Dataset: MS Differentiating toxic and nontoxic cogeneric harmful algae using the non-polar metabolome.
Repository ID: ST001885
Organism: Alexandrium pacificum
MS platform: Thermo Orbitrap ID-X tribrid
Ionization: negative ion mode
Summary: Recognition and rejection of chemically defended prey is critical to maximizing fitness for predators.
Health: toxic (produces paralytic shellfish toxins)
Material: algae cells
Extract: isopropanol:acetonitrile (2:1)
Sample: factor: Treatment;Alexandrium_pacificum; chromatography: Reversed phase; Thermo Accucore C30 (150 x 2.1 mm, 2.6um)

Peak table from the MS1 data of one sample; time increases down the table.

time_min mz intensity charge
4.46 1286.032 3.6e5 1
4.46 915.546 3.2e5 1
4.46 689.511 3.2e5 1
4.46 713.547 2.1e5 -
4.47 1213.984 5.7e5 1
4.47 689.547 4.0e5 1
4.47 170.833 3.6e5 -
4.47 688.425 3.1e5 1
4.47 1039.596 2.9e5 1
4.47 1125.680 2.6e5 1
4.47 168.836 2.4e5 -
4.47 769.574 2.4e5 -
4.47 172.830 2.3e5 -
4.47 731.522 2.3e5 1
4.47 1268.058 2.0e5 -
4.47 706.436 2.0e5 -
4.47 728.514 1.3e5 -
4.48 1337.026 7.9e5 1
4.48 837.529 4.6e5 1
4.48 841.521 4.6e5 -
4.48 1201.745 4.3e5 1
4.48 630.487 3.8e5 1
4.48 873.459 3.7e5 -
4.48 967.634 2.9e5 1
4.48 1074.781 2.4e5 -
4.48 721.672 1.9e5 -
4.48 864.548 1.8e5 -
4.48 815.507 1.6e5 -
4.49 928.834 3.9e5 1
4.49 485.274 3.8e5 -
4.49 1293.071 2.3e5 1
4.49 791.677 2.0e5 -
4.49 797.558 1.9e5 -
4.49 965.618 1.7e5 -
4.49 680.628 1.5e5 -
4.49 749.630 1.5e5 -
4.49 857.593 1.3e5 -
4.50 649.614 8.1e5 1
4.50 505.351 4.2e5 1
4.50 735.651 3.5e5 1
4.50 173.435 3.1e5 -
4.50 903.636 2.6e5 -
4.50 769.547 2.5e5 1
4.50 763.610 2.4e5 -
4.50 523.474 2.3e5 1
4.50 991.634 2.2e5 1
4.50 777.661 1.7e5 1
4.50 785.534 1.7e5 -
4.50 1017.649 1.7e5 -
4.50 679.588 1.5e5 -
4.50 775.682 1.5e5 -
4.50 1001.550 1.4e5 -
4.50 846.535 1.4e5 -
4.51 691.563 8.3e5 1
4.51 793.514 6.9e5 -
4.51 607.567 6.6e5 1
4.51 325.184 3.3e5 -
4.51 719.558 2.4e5 1
4.51 632.489 2.4e5 -
4.51 733.635 2.4e5 -
4.51 705.531 2.2e5 -
4.51 744.519 2.2e5 -
4.51 771.451 2.2e5 1
4.51 635.561 1.9e5 -
4.51 593.515 1.9e5 -
4.51 779.535 1.6e5 -
4.51 776.685 1.5e5 -
4.51 579.572 1.3e5 -
4.51 793.693 1.3e5 -
4.51 529.427 6.7e5 -
4.51 745.574 4.3e5 1
4.51 739.516 4.1e5 -
4.51 509.459 4.1e5 -
4.51 842.660 2.4e5 -
4.51 453.395 2.2e5 -
4.51 749.666 2.1e5 1
4.51 159.975 1.8e5 -
4.51 824.545 1.7e5 1
4.51 849.719 1.5e5 -
4.51 747.687 1.4e5 -
4.51 733.671 1.3e5 -
4.52 631.458 8.9e5 1
4.52 739.563 4.3e5 1
4.52 293.176 4.2e5 1
4.52 1243.934 2.3e5 1
4.52 725.557 1.8e5 -
4.52 751.646 1.7e5 1
4.53 704.547 8.1e5 1
4.53 1269.949 6.5e5 1
4.53 717.579 5.3e5 1
4.53 763.682 2.7e5 1
4.53 679.624 2.7e5 -
4.53 659.598 2.0e5 1
4.53 598.505 1.5e5 -
4.54 1385.071 4.3e5 1
4.54 481.463 4.0e5 -
4.54 940.613 3.8e5 1
4.54 841.657 3.5e5 -
4.54 639.484 3.3e5 1
4.54 1485.102 2.4e5 1
4.54 815.514 2.1e5 1
4.54 762.566 1.9e5 1
4.54 425.364 1.8e5 -
4.54 449.166 1.6e5 -
4.54 1033.720 1.4e5 -
4.54 1500.193 1.3e5 -
4.55 875.553 8.8e5 1
4.55 840.582 6.2e5 1
4.55 1099.273 4.6e5 1
4.55 495.479 3.1e5 1
4.55 577.556 2.9e5 -
4.55 682.527 2.1e5 -
4.55 829.563 1.9e5 -
4.55 863.662 1.4e5 -
4.56 793.514 8.5e5 -
4.56 953.651 5.0e5 1
4.56 983.540 4.7e5 -
4.57 481.427 1.5e5 -
4.57 584.489 1.3e5 -
4.58 555.441 3.7e5 1
4.58 691.624 3.6e5 1
4.58 1297.943 2.9e5 1
4.58 1501.139 2.4e5 1
4.58 624.521 2.1e5 1
4.58 551.506 1.7e5 1
4.58 1323.941 1.6e5 1
4.59 788.545 6.5e5 1
4.59 800.590 5.5e5 1
4.59 566.478 4.5e5 1
4.59 818.555 2.9e5 -
4.59 816.539 2.1e5 1
4.59 663.484 1.9e5 1
4.59 783.562 1.4e5 -
4.60 774.573 4.9e5 1
4.60 549.490 3.8e5 -
4.60 576.499 3.3e5 1
4.60 683.489 2.1e5 1
4.60 1502.087 1.9e5 1
4.60 723.651 1.3e5 -
4.61 887.520 2.8e5 1
4.61 721.635 2.5e5 1
4.62 612.476 3.8e5 1
4.62 690.492 3.4e5 1
4.62 650.536 2.2e5 -
4.62 790.533 1.6e5 -
4.62 819.559 1.4e5 -
4.62 783.521 2.7e5 1
4.62 736.483 2.4e5 1
4.62 1132.626 2.0e5 1
4.62 909.517 1.5e5 -
4.62 702.503 1.5e5 -
4.63 665.609 8.1e5 1
4.63 742.563 7.3e5 1
4.63 798.610 6.3e5 1
4.63 844.571 6.3e5 1
4.63 774.529 4.8e5 -
4.63 842.555 4.2e5 1
4.63 879.578 2.5e5 1
4.63 830.564 2.5e5 1
4.63 479.448 2.0e5 -
4.64 824.553 7.5e5 1
4.64 727.496 7.1e5 1
4.64 647.598 3.2e5 -
4.64 726.500 2.0e5 -
4.64 823.550 1.5e5 -
4.65 703.496 6.0e5 1
4.65 873.498 2.8e5 1
4.65 1135.349 2.2e5 1
4.65 901.566 1.9e5 1
4.65 827.528 1.9e5 1
4.66 759.521 6.8e5 1
4.66 802.531 3.5e5 -
4.66 734.519 3.2e5 1
4.66 749.492 2.9e5 1
4.67 702.508 4.8e5 1
4.68 780.509 4.6e5 1
4.68 1311.082 3.9e5 1
4.68 656.502 2.3e5 -
4.68 659.537 1.7e5 -
4.68 800.545 1.4e5 1
4.68 849.573 1.4e5 1
4.70 1252.045 5.8e5 1
4.70 1214.026 2.6e5 1
4.70 760.504 1.9e5 1
4.70 1074.621 1.8e5 1
4.70 745.537 1.7e5 -
4.70 663.629 1.6e5 -
4.70 703.527 1.6e5 -
4.70 743.532 1.6e5 -
4.70 1242.015 1.4e5 -
4.70 668.440 1.4e5 -
4.70 497.433 1.4e5 -
4.71 674.517 5.7e5 1
4.71 1337.097 2.8e5 1
4.71 677.515 2.5e5 -
4.71 673.521 1.7e5 -
4.71 784.496 1.4e5 -
4.71 682.518 1.4e5 -
4.72 1097.880 5.2e5 1
4.72 669.436 4.3e5 1
4.72 566.478 3.7e5 1
4.72 843.672 2.9e5 1
4.72 1365.057 2.3e5 1
4.72 951.513 2.2e5 1
4.72 1110.965 2.2e5 1
4.72 1123.879 2.1e5 -
4.72 1055.649 1.6e5 -
4.72 1039.566 1.5e5 1
4.72 1096.883 1.5e5 -
4.72 869.688 1.4e5 -
4.72 676.552 1.4e5 -
4.73 704.547 3.3e5 1
4.73 754.563 2.8e5 1
4.73 173.436 1.8e5 -
4.73 806.525 1.6e5 -
4.74 759.589 2.4e5 -
4.74 937.611 1.7e5 1
4.74 646.472 7.4e5 1
4.74 829.521 3.4e5 1
4.74 960.916 2.4e5 -
4.74 507.443 2.1e5 -
4.75 514.460 2.5e5 -
4.75 959.913 2.1e5 -
4.75 785.534 1.4e5 -
4.75 1186.045 1.3e5 1
4.75 1174.914 1.3e5 -
4.76 823.482 1.6e5 1
4.77 611.446 7.8e5 1
4.77 924.657 7.3e5 1
4.77 1085.945 3.1e5 -
4.77 565.456 2.8e5 1
4.77 726.495 1.5e5 -
4.77 829.577 1.5e5 -
4.78 855.537 6.2e5 -
4.78 649.614 5.7e5 -
4.78 654.531 4.9e5 1
4.78 963.626 2.9e5 1
4.78 867.545 2.2e5 1
4.78 923.525 2.1e5 1
4.78 789.529 2.0e5 1
4.78 1325.973 1.6e5 -
4.78 1010.694 1.5e5 1
4.79 752.515 6.1e5 -
4.79 633.473 4.4e5 1
4.79 627.464 4.2e5 1
4.79 686.477 3.7e5 1
4.79 683.546 1.4e5 -
4.80 853.620 2.5e5 1
4.80 856.579 1.8e5 1
4.80 589.556 1.8e5 -
4.80 689.645 1.6e5 1
4.80 672.488 1.5e5 -
4.80 1164.986 1.5e5 -
4.81 684.524 8.8e5 1
4.81 856.541 2.8e5 1
4.81 694.643 2.5e5 -
4.81 650.617 2.4e5 1
4.81 1124.660 2.3e5 1
4.81 737.569 1.9e5 -
4.81 765.636 1.9e5 1
4.81 567.510 1.5e5 -
4.81 734.675 1.3e5 -
4.82 975.955 6.3e5 1
4.82 679.624 4.5e5 -
4.82 769.547 4.0e5 1
4.82 979.667 3.3e5 1
4.82 830.592 2.9e5 1
4.82 745.468 2.8e5 1
4.82 841.656 2.7e5 1
4.82 1249.942 1.8e5 1
4.82 1111.961 1.8e5 1
4.82 494.467 1.3e5 -
4.83 663.629 8.1e5 1
4.83 636.521 7.0e5 1
4.83 843.527 5.4e5 1
4.83 705.640 3.4e5 1
4.83 593.587 2.9e5 1
4.83 844.571 2.7e5 1
4.83 555.441 2.5e5 1
4.83 785.605 1.7e5 1
4.83 889.545 1.6e5 -
4.84 693.640 5.1e5 -
4.84 659.489 5.1e5 1
4.84 581.457 4.0e5 1
4.84 842.555 3.3e5 1
4.84 549.490 3.0e5 1
4.84 637.461 2.6e5 -
4.84 1275.958 2.2e5 -
4.84 513.457 2.2e5 -
4.84 733.672 2.1e5 -
4.84 649.460 2.1e5 -
4.84 998.514 1.6e5 1
4.84 941.615 1.5e5 1
4.84 747.589 1.3e5 1
4.85 680.628 2.3e5 -
4.85 820.317 2.1e5 1
4.85 872.626 1.5e5 1
4.86 689.500 4.7e5 1
4.86 677.515 3.3e5 1
4.86 771.484 3.1e5 1
4.86 779.547 2.8e5 1
4.86 637.577 1.5e5 -
4.86 895.646 1.4e5 1
4.86 729.531 5.1e5 1
4.86 493.464 2.6e5 -
4.86 785.536 2.0e5 1
4.86 568.494 1.3e5 -
4.87 903.582 6.0e5 1
4.87 845.688 3.6e5 1
4.87 825.566 3.2e5 1
4.88 776.511 1.4e5 -
4.89 829.543 2.5e5 1
4.89 355.019 1.6e5 -
4.91 1013.550 1.5e5 1
4.92 606.510 2.5e5 1
4.92 775.507 2.1e5 -
4.92 812.626 1.3e5 -
4.93 156.981 1.8e5 -
4.93 856.571 1.5e5 -
4.94 810.276 6.6e5 1
4.94 991.631 4.8e5 1
4.94 159.975 4.6e5 -
4.94 614.492 1.9e5 -
4.94 593.082 1.4e5 -
4.95 652.484 6.8e5 1
4.95 624.520 4.7e5 1
4.95 739.516 3.2e5 -
4.95 622.505 2.4e5 1
4.95 609.473 2.1e5 1
4.95 1107.703 2.0e5 1
4.95 666.531 1.9e5 1
4.95 715.496 1.8e5 -
4.95 829.522 1.4e5 -
4.96 1201.943 2.0e5 1
4.96 721.468 1.9e5 1
4.96 960.678 1.8e5 1
4.96 995.665 1.5e5 1
4.97 627.464 3.5e5 1
4.97 172.830 1.6e5 -
4.97 692.547 1.5e5 -
4.98 699.476 6.7e5 1
4.98 170.833 3.0e5 -
4.98 1285.763 2.1e5 1
4.98 168.836 1.7e5 -
4.98 983.539 1.6e5 -
4.98 683.489 2.7e5 1
4.98 843.672 2.5e5 1
4.98 673.460 2.1e5 1
4.98 830.637 1.8e5 1
4.98 870.548 1.8e5 1
4.98 654.531 1.7e5 1
4.99 709.505 5.6e5 1
4.99 855.537 5.5e5 1
5.00 703.563 2.8e5 1
5.00 860.647 1.8e5 1
5.00 629.499 1.4e5 -
5.02 299.099 4.6e5 -
5.02 674.536 2.5e5 1
5.02 923.525 2.0e5 -
5.03 752.516 3.4e5 -
5.03 726.500 2.5e5 -
5.03 823.483 1.8e5 1
5.04 955.668 3.7e5 1
5.04 663.630 2.6e5 1
5.04 507.479 2.1e5 -
5.05 814.561 3.1e5 1
5.05 740.519 1.8e5 -
5.06 563.504 3.4e5 1
5.07 706.563 3.2e5 1
5.07 675.630 2.5e5 1
5.07 1000.538 2.1e5 -
5.07 693.640 2.0e5 -
5.07 999.535 2.0e5 -
5.07 988.710 1.8e5 -
5.07 1149.366 1.5e5 1
5.07 651.568 1.4e5 -
5.08 719.656 5.6e5 -
5.08 771.484 5.1e5 1
5.08 681.531 4.5e5 1
5.08 716.524 3.3e5 1
5.08 248.961 3.2e5 -
5.08 649.460 2.5e5 -
5.08 1045.681 1.7e5 -
5.08 773.467 1.7e5 -
5.08 747.590 1.5e5 1
5.08 1069.663 1.5e5 1
5.09 659.489 7.3e5 -
5.09 771.589 4.8e5 1
5.09 655.515 4.0e5 1
5.09 677.584 3.3e5 1
5.09 1301.974 3.1e5 1
5.09 757.563 1.6e5 1
5.10 1005.683 7.7e5 1
5.10 818.592 4.1e5 1
5.10 651.520 2.7e5 1
5.10 698.540 2.7e5 1
5.10 259.002 1.9e5 -
5.10 993.647 3.4e5 -
5.10 607.603 2.7e5 1
5.10 972.715 1.5e5 -
